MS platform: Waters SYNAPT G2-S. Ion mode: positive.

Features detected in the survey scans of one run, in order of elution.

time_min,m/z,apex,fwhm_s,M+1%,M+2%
7.41,188.034,5.9e2,4,-,-
7.41,258.143,5.6e2,6,-,-
7.41,315.154,5.4e2,5,-,-
7.41,303.161,5.0e2,9,-,-
7.41,201.065,4.8e2,11,-,-
7.43,162.022,1.9e3,8,-,-
7.43,316.052,1.2e3,15,-,-
7.43,237.036,8.8e2,8,-,-
7.43,366.062,8.4e2,16,-,-
7.43,312.154,6.2e2,34,-,-
7.43,141.054,5.7e2,17,-,-
7.43,164.038,5.6e2,9,-,-
7.44,361.086,1.1e3,11,20,-
7.44,297.107,1.1e3,6,-,-
7.44,176.092,8.1e2,6,-,-
7.44,198.076,7.1e2,23,-,-
7.44,233.113,7.0e2,5,-,-
7.44,368.060,6.0e2,8,-,-
7.44,285.037,5.8e2,5,-,-
7.44,710.342,5.7e2,7,-,-
7.44,325.138,4.4e2,9,-,-
7.46,170.081,1.3e3,17,-,-
7.46,356.181,1.3e3,7,-,-
7.46,366.065,1.0e3,5,-,-
7.46,284.330,7.6e2,25,-,-
7.46,317.094,5.3e2,5,-,-
7.46,216.086,4.7e2,38,-,-
7.46,325.111,4.3e2,14,-,-
7.48,271.128,2.2e3,8,-,-
7.48,184.096,1.4e3,7,-,-
7.48,327.094,1.3e3,5,-,-
7.48,311.120,1.0e3,5,-,-
7.48,290.134,9.1e2,11,-,-
7.48,238.068,8.3e2,6,-,-
7.48,204.123,7.4e2,4,-,-
7.48,152.107,5.8e2,8,-,-
7.48,190.090,4.7e2,26,-,-
7.48,370.058,4.3e2,16,-,-
7.50,266.123,2.6e3,20,-,-
7.50,496.164,1.8e3,14,-,-
7.50,260.148,1.3e3,5,28,-
7.50,304.139,1.2e3,7,-,-
7.50,242.015,9.7e2,8,-,-
7.50,259.092,8.3e2,24,-,-
7.50,306.154,7.9e2,21,-,-
7.50,270.098,7.1e2,8,-,-
7.50,175.039,6.4e2,8,-,-
7.50,211.107,5.0e2,8,-,-
7.50,225.075,4.7e2,11,-,-
7.50,147.044,4.5e2,5,-,-
7.50,224.988,4.3e2,10,-,-
7.51,230.102,1.0e3,25,-,-
7.51,348.089,5.7e2,16,29,-
7.51,431.249,5.4e2,8,-,-
7.51,451.252,5.2e2,5,-,-
7.51,226.120,4.9e2,10,-,-
7.51,321.080,4.5e2,12,-,-
7.51,472.106,4.3e2,7,-,-
7.53,144.065,2.5e3,7,-,-
7.53,422.193,2.1e3,7,22,-
7.53,404.057,1.4e3,6,-,-
7.53,226.068,1.2e3,7,-,-
7.53,178.049,9.9e2,7,-,-
7.53,188.034,7.2e2,6,-,-
7.53,364.063,5.9e2,10,-,-
7.56,290.086,1.7e3,11,-,-
7.56,274.058,1.0e3,8,-,-
7.56,160.038,8.5e2,12,-,-
7.56,124.039,5.1e2,6,-,-
7.56,132.044,4.7e2,8,-,-
7.58,213.076,1.1e3,8,-,-
7.58,252.021,4.8e2,6,-,-
7.58,272.075,4.6e2,13,-,-
7.58,231.086,4.6e2,7,-,-
7.59,291.155,1.8e3,9,-,-
7.59,265.084,1.5e3,7,-,-
7.59,511.249,1.2e3,17,22,-
7.59,302.159,1.1e3,8,-,-
7.59,335.099,4.3e2,26,-,-
7.61,440.213,1.1e3,19,-,-
7.61,211.071,8.1e2,17,-,-
7.61,256.094,7.0e2,14,-,-
7.61,303.166,6.8e2,6,-,-
7.61,233.149,5.8e2,8,-,-
7.61,246.109,4.9e2,20,-,-
7.63,151.075,1.5e3,8,-,-
7.63,176.091,1.3e3,5,-,-
7.63,212.102,1.1e3,5,-,-
7.63,425.238,7.1e2,5,-,-
7.63,288.081,6.0e2,15,-,-
7.63,177.123,5.6e2,14,-,-
7.63,269.025,4.4e2,6,-,-
7.64,255.064,2.3e3,6,-,-
7.64,344.133,1.4e3,7,16,-
7.64,168.102,1.3e3,8,-,-
7.64,268.134,1.2e3,8,-,-
7.64,300.153,7.5e2,8,-,-
7.64,207.065,7.5e2,5,-,-
7.64,238.039,7.4e2,14,-,-
7.64,231.068,7.4e2,5,-,-
7.64,312.106,6.1e2,12,-,-
7.64,333.166,5.9e2,7,-,-
7.64,192.032,4.5e2,7,-,-
7.66,332.169,2.3e3,7,-,-
7.66,126.022,8.4e2,15,-,-
7.68,227.101,1.1e3,23,-,-
7.68,270.100,9.8e2,14,-,-
7.68,258.098,7.6e2,7,-,-
7.68,255.083,7.2e2,7,-,-
7.68,541.259,5.8e2,23,-,-
7.68,148.060,4.7e2,17,-,-
7.70,102.054,6.3e2,8,-,-
7.71,266.032,2.4e3,5,-,-
7.71,142.050,1.9e3,7,-,-
7.71,302.053,1.7e3,6,17,-
7.71,333.173,5.2e2,14,-,-
7.71,365.142,4.9e2,19,-,-
7.71,176.075,4.4e2,12,-,-
7.73,360.128,2.0e3,5,19,-
7.73,261.144,5.7e2,14,-,-
7.73,378.115,5.6e2,6,-,-
7.73,109.076,5.1e2,16,-,-
7.73,381.116,4.6e2,18,-,-
7.73,320.147,4.6e2,7,-,-
7.73,184.097,4.5e2,7,-,-
7.75,568.270,1.9e3,22,-,-
7.75,155.081,1.8e3,21,-,-
7.75,213.076,1.6e3,4,-,-
7.75,195.043,8.2e2,6,-,-
7.75,231.085,8.1e2,4,-,-
7.75,197.139,7.0e2,5,-,-
7.75,301.149,6.6e2,20,-,-
7.75,354.129,5.6e2,5,-,-
7.76,292.102,9.1e2,7,-,-
7.76,129.055,6.9e2,5,-,-
7.76,467.249,5.2e2,5,-,-
7.76,247.129,5.2e2,8,-,-
7.76,228.113,4.8e2,11,-,-
7.76,125.071,4.7e2,22,-,-
7.78,302.134,1.0e3,22,-,-
7.78,598.280,6.5e2,20,-,-
7.80,319.160,1.5e3,6,-,-
7.80,116.070,1.5e3,47,-,-
7.80,447.090,1.4e3,6,-,-
7.80,408.178,1.1e3,8,-,-
7.80,271.059,1.0e3,5,-,-
7.80,268.137,7.9e2,29,-,-
7.80,569.274,6.4e2,21,-,-
7.80,297.095,4.4e2,6,-,-
7.83,196.060,2.0e3,24,-,-
7.83,192.102,1.8e3,10,-,-
7.83,179.070,1.3e3,7,-,-
7.83,258.097,1.3e3,6,-,-
7.83,197.081,7.1e2,5,-,-
7.83,127.086,5.7e2,14,-,-
7.83,352.183,4.6e2,25,-,-
7.84,192.101,2.2e3,10,-,-
7.84,213.087,1.0e3,24,-,-
7.84,299.110,5.3e2,9,-,-
7.84,339.155,4.7e2,7,-,-
7.86,317.171,1.2e3,7,-,-
7.86,129.066,8.9e2,8,-,-
7.86,786.362,7.5e2,4,43,-
7.86,111.055,7.1e2,7,-,-
7.86,378.118,4.6e2,10,-,-
7.86,255.109,4.5e2,12,-,-
7.88,171.076,1.1e3,29,-,-
7.88,361.364,7.4e2,60,-,-
7.88,455.116,7.3e2,11,-,-
7.88,411.222,5.2e2,4,-,-
7.88,452.204,4.7e2,11,-,-
7.88,339.153,4.5e2,10,-,-
7.88,395.057,4.3e2,12,-,-
7.90,199.060,2.2e3,5,-,-
7.90,115.039,6.2e2,6,-,-
7.90,439.141,5.5e2,6,-,-
7.90,281.111,4.8e2,16,-,-
7.91,217.070,1.5e3,5,-,-
7.91,233.113,7.4e2,7,-,-
7.91,328.187,5.6e2,6,-,-
7.91,203.055,5.6e2,6,-,-
7.91,103.039,5.4e2,6,-,-
7.91,180.076,4.6e2,20,-,-
7.93,210.087,2.6e3,7,12,-
7.93,110.071,1.6e3,10,-,-
7.93,156.077,1.2e3,16,-,-
7.93,542.256,1.1e3,12,-,-
7.93,181.108,9.5e2,6,-,-
7.93,141.102,4.9e2,16,-,-
7.95,114.066,1.2e3,14,-,-
7.95,309.145,8.0e2,4,-,-
7.95,310.175,7.8e2,20,-,-
7.95,164.081,6.2e2,10,-,-
7.95,475.105,5.7e2,15,-,-
7.95,482.149,5.5e2,7,-,-
7.95,295.103,5.4e2,8,-,-
7.95,180.102,5.4e2,9,-,-
7.96,384.150,2.0e3,5,16,-
7.96,347.072,1.8e3,8,14,-
7.96,311.123,1.6e3,4,-,-
